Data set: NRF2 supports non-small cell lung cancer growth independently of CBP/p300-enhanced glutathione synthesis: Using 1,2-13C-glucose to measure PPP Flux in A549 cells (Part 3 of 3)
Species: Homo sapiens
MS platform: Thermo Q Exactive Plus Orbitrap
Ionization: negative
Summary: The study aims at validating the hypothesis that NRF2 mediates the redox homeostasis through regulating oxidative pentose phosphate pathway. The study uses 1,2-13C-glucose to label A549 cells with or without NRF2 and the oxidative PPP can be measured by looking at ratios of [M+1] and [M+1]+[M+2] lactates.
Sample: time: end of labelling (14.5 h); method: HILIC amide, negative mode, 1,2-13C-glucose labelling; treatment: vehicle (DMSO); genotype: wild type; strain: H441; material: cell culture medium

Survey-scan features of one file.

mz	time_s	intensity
330.032	172	3.4e5
171.946	172	3.0e5
195.905	172	3.0e5
185.154	172	2.8e5
249.100	172	2.6e5
173.003	172	2.6e5
116.933	172	2.3e5
119.946	172	2.3e5
95.951	172	2.2e5
129.029	172	1.6e5
125.042	172	1.5e5
398.124	172	1.5e5
314.930	172	1.5e5
173.953	172	1.4e5
348.042	172	1.4e5
250.981	172	1.4e5
154.993	172	1.4e5
328.071	172	1.2e5
237.950	172	1.2e5
192.911	172	1.1e5
112.014	172	1.1e5
190.883	172	1.1e5
217.011	172	1.0e5
99.924	172	1.0e5
183.138	172	9.9e4
327.057	172	9.5e4
137.985	172	7.9e4
127.000	172	1.1e6
179.037	172	7.7e5
117.927	172	6.7e5
313.931	172	4.3e5
123.901	172	3.4e5
171.027	172	3.3e5
248.963	172	3.0e5
425.123	172	1.5e5
311.169	172	1.3e5
302.055	172	1.3e5
262.989	172	1.2e5
248.956	172	1.2e5
99.007	172	1.1e5
327.087	172	1.1e5
369.097	172	1.0e5
72.992	172	9.7e4
293.176	172	9.5e4
130.991	172	6.6e5
267.091	172	3.2e5
134.046	172	2.0e5
144.029	172	1.8e5
118.926	172	1.6e5
173.033	172	1.5e5
249.025	172	1.5e5
209.934	172	1.5e5
125.899	172	1.2e5
187.041	172	1.2e5
116.971	172	1.1e5
171.873	172	9.5e4
225.186	172	8.9e4
192.883	172	8.4e4
132.922	172	8.3e4
196.903	172	8.0e4
247.990	172	7.5e4
115.039	173	4.4e5
236.953	173	4.2e5
248.849	173	1.9e5
112.954	173	1.7e5
130.956	173	1.4e5
189.048	173	1.4e5
63.991	173	9.7e4
121.943	173	7.7e4
126.055	173	7.6e4
241.217	173	1.9e5
174.001	173	1.6e5
247.013	173	1.6e5
249.020	173	1.1e5
201.037	173	2.1e5
157.011	173	8.7e4
129.091	174	3.1e5
203.044	174	2.1e5
163.062	174	7.6e4
176.008	175	8.0e4
107.035	175	1.7e5
130.040	175	1.2e5
136.051	175	7.7e4
248.846	175	1.5e5
146.982	176	7.5e4
215.128	176	8.6e4
218.103	177	2.7e5
107.035	177	1.2e5
281.099	177	8.3e4
133.051	177	7.6e4
183.015	178	1.4e5
249.099	178	1.4e5
333.092	178	1.4e5
289.102	179	4.0e5
92.033	179	1.6e5
127.000	179	7.4e5
132.056	179	1.9e5
107.035	179	1.8e5
145.050	179	1.3e5
130.040	179	1.1e5
307.112	179	2.2e5
248.844	179	1.3e5
92.033	181	1.2e5
119.016	182	7.4e5
159.058	182	3.0e5
127.000	182	8.4e5
157.051	182	1.0e5
249.102	183	1.2e5
116.971	183	8.2e4
248.847	184	1.3e5
144.066	184	1.0e5
197.154	184	1.0e5
107.035	185	1.3e5
92.033	185	1.0e5
163.062	185	7.9e4
125.899	185	9.2e4
121.040	186	1.5e5
119.016	186	7.4e5
249.100	186	1.3e5
243.062	186	1.1e5
127.000	187	9.1e5
132.056	187	1.8e5
88.003	187	1.5e5
248.849	187	1.2e5
125.899	187	1.1e5
119.016	188	8.0e5
201.113	188	8.8e4
130.086	188	5.6e5
182.031	188	7.8e5
164.071	188	4.8e5
61.019	188	1.5e5
60.031	188	1.2e5
139.025	188	8.0e4
128.034	189	1.3e5
171.065	189	2.2e5
248.848	190	1.2e5
109.039	190	4.1e5
107.035	190	2.0e5
124.050	190	1.7e5
145.051	190	1.6e5
136.051	190	1.4e5
118.040	190	1.3e5
130.040	190	1.3e5
120.056	190	1.3e5
163.062	190	1.2e5
122.035	190	1.2e5
148.051	190	9.9e4
150.066	190	8.1e4
134.035	190	7.9e4
107.024	190	7.8e4
133.051	190	7.6e4
186.077	190	7.4e4
119.016	191	8.6e5
132.056	191	1.7e5
212.090	191	1.3e5
62.003	191	1.0e5
154.946	192	2.9e5
116.933	192	1.5e5
105.045	192	9.8e4
248.847	192	1.3e5
118.926	192	1.2e5
60.001	193	1.2e5
125.899	193	1.1e5
119.016	193	8.7e5
127.000	193	7.7e5
155.107	193	7.7e4
128.034	194	5.9e5
129.055	194	2.9e5
116.971	194	8.2e4
132.056	194	1.2e5
124.050	194	9.6e4
404.078	194	8.0e4
121.040	194	1.4e5
210.038	194	7.7e4
116.933	195	1.6e5
201.535	195	9.3e4
249.101	195	1.3e5
267.233	195	7.8e4
125.899	195	1.1e5
113.023	196	1.4e5
242.052	196	9.4e5
215.032	196	9.0e5
179.055	196	3.6e5
60.019	196	1.5e5
161.045	196	7.8e4
217.029	196	3.1e5
249.097	196	8.5e4
125.899	197	1.1e5
288.077	197	7.5e4
60.001	197	1.1e5
119.016	198	8.8e5
128.034	198	6.6e5
131.034	198	3.5e5
187.009	198	9.5e4
125.899	199	1.2e5
130.040	199	8.5e4
107.035	200	1.1e5
120.056	200	8.1e4
127.000	200	8.0e5
154.946	200	3.1e5
248.986	200	1.6e5
124.051	200	1.5e5
256.961	200	1.1e5
122.035	200	8.3e4
310.902	200	1.0e5
248.843	201	9.1e4
132.056	201	9.9e4
60.018	201	1.7e5
137.035	202	1.3e5
116.971	202	7.6e4
119.016	202	9.4e5
130.086	202	8.8e5
127.000	202	8.6e5
121.040	202	2.8e5
125.899	202	1.2e5
224.027	202	7.9e4
60.001	203	1.1e5
121.040	204	3.6e5
187.097	204	3.4e5
60.031	204	1.2e5
216.030	204	1.2e5
360.977	204	8.4e4
121.040	205	3.6e5
433.068	205	1.5e5
127.000	206	9.1e5
106.040	206	7.5e5
116.034	206	8.7e4
91.029	206	4.1e5
311.020	206	2.6e5
148.043	206	1.3e5
248.985	207	1.4e5
141.070	207	8.0e4
125.899	207	1.1e5
124.006	207	2.0e5
355.978	208	7.6e4
116.971	208	8.5e4
109.040	208	2.1e5
107.035	208	1.3e5
130.040	208	8.4e4
134.035	208	8.3e4
119.016	209	6.7e5
123.901	209	3.5e5
127.000	209	1.1e6
241.181	209	9.6e4
141.010	209	9.2e4
347.044	209	8.0e4
127.000	210	1.2e6
125.899	210	1.3e5
242.052	210	3.1e5
224.073	210	2.2e5
248.986	210	1.3e5
249.102	210	8.5e4
255.196	210	8.5e4
220.039	210	7.5e4
119.016	211	9.3e5
215.032	211	3.1e5
141.070	211	9.5e4
271.095	211	8.1e4
181.070	211	2.3e5
95.980	211	7.6e4
116.071	212	6.9e5
106.040	212	6.0e5
125.899	212	1.2e5
374.992	212	2.7e5
246.063	212	8.9e4
102.027	213	7.4e4
224.068	213	2.2e5
131.034	213	1.3e5
114.027	213	1.1e5
97.019	213	9.5e4
91.030	214	9.7e5
163.051	214	8.8e5
101.023	214	6.4e5
145.041	214	5.8e5
71.013	214	5.0e5
73.019	214	4.3e5
87.007	214	2.1e5
121.041	214	2.1e5
227.068	214	1.7e5
280.988	214	1.1e5
132.037	214	1.0e5
105.018	214	8.8e4
117.048	214	7.5e4
241.084	214	8.8e5
103.030	214	2.9e5
245.062	214	2.1e5
133.041	214	1.8e5
107.035	214	1.3e5
86.032	214	1.3e5
124.051	214	1.2e5
122.035	214	9.1e4
120.056	214	8.7e4
134.035	214	8.2e4
150.048	214	9.8e4
161.045	214	9.1e4
179.055	214	3.7e5
116.933	214	1.6e5
127.030	214	8.4e4
151.051	214	7.7e4
114.055	215	4.6e5
113.023	215	1.4e5
185.093	215	1.2e5
246.121	215	1.2e5
249.096	215	6.3e5
222.076	215	6.2e5
186.099	215	5.7e5
129.055	215	4.0e5
61.019	215	2.1e5
141.010	215	1.2e5
117.048	215	9.5e4
116.042	215	7.9e4
221.070	215	7.6e4
92.042	215	7.6e4
167.082	215	7.4e4
124.065	215	1.8e5
248.846	216	1.0e5
404.078	216	1.4e5
140.962	216	1.2e5
254.961	216	1.1e5
116.971	216	1.0e5
201.534	216	1.9e5
248.986	216	1.3e5
125.899	216	1.2e5
119.016	217	9.9e5
284.990	217	2.0e5
292.946	217	1.5e5
342.062	217	2.5e5
171.065	217	2.8e5
173.081	217	1.4e5
141.069	217	1.3e5
256.961	217	1.2e5
366.994	218	1.1e5
125.899	218	1.3e5
127.000	219	1.2e6
291.007	219	7.5e4
124.050	220	1.7e5
143.990	220	1.7e5
132.056	220	1.5e5
119.946	220	1.0e5
148.051	220	9.4e4
120.056	220	7.8e4
119.016	220	1.0e6
136.051	220	1.3e5
249.100	220	1.0e5
107.035	221	1.3e5
363.057	221	7.6e4
109.039	221	2.8e5
163.062	221	1.1e5
130.040	221	8.9e4
121.029	221	3.1e5
248.986	221	1.2e5
141.010	222	1.3e5
283.028	222	1.1e5
60.001	222	1.2e5
146.907	222	1.1e5
61.971	222	9.3e4
248.844	222	8.3e4
125.899	222	1.0e5
119.016	223	9.6e5
116.933	223	1.5e5
61.019	223	1.1e5
154.946	223	4.6e5
284.056	223	8.6e4
415.076	223	7.7e4
248.986	223	1.1e5
132.056	224	1.5e5
173.045	224	3.7e5
140.963	224	8.9e4
188.056	225	1.2e5
189.050	225	1.0e5
125.899	225	1.3e5
141.070	226	1.3e5
127.000	226	1.2e6
387.026	226	1.1e5
116.971	226	1.2e5
127.000	227	9.2e5
141.010	227	1.2e5
248.846	227	9.2e4
140.961	227	1.3e5
119.016	228	1.0e6
61.971	228	1.0e5
116.971	228	1.1e5
141.010	228	1.0e5
91.029	228	6.5e5
109.039	228	5.0e5
68.013	228	3.9e5
124.050	228	2.7e5
136.050	228	2.3e5
107.035	228	2.3e5
92.024	228	2.1e5
132.056	228	2.0e5
95.024	228	1.9e5
97.039	228	1.9e5
122.035	228	1.8e5
148.051	228	1.8e5
130.040	228	1.8e5
110.035	228	1.7e5
134.035	228	1.6e5
163.062	228	1.5e5
107.024	228	1.5e5
